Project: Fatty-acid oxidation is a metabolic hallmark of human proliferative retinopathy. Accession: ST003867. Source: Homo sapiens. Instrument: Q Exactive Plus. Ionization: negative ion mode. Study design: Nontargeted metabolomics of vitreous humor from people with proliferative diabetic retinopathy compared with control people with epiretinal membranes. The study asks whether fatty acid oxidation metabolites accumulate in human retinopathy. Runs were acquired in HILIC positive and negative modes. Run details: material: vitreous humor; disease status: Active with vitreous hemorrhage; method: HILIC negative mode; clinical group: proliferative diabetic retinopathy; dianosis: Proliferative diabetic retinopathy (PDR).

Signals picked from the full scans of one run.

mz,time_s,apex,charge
142.999,426,1.6e5,-
145.051,427,1.0e6,1
147.030,427,5.6e5,-
191.056,427,2.9e5,-
105.019,427,8.4e5,-
155.947,427,5.2e5,-
157.051,427,1.9e5,-
175.061,428,2.8e5,-
152.986,429,2.2e5,-
174.993,429,3.2e5,-
172.950,429,2.4e5,-
87.045,429,4.0e5,-
175.052,429,1.4e5,-
175.036,430,1.3e5,-
105.019,430,8.2e5,1
113.024,430,1.3e5,-
172.951,430,2.2e5,-
142.999,430,1.7e5,-
177.040,430,1.1e6,-
108.996,430,8.5e5,-
129.019,430,6.5e5,1
103.040,430,1.4e5,-
73.029,431,8.9e5,-
118.023,431,6.4e5,-
76.970,431,1.4e6,-
119.017,431,4.3e5,-
132.996,431,2.0e5,-
351.094,431,1.6e5,-
117.015,431,1.4e5,-
175.036,432,1.5e5,-
133.014,432,4.9e5,-
175.037,432,1.6e5,-
117.015,432,2.1e5,-
142.999,432,1.7e5,-
74.033,434,1.4e5,-
108.996,434,1.1e6,-
163.025,436,2.8e5,-
213.007,436,2.4e5,-
175.051,436,1.4e5,-
205.035,436,4.0e5,-
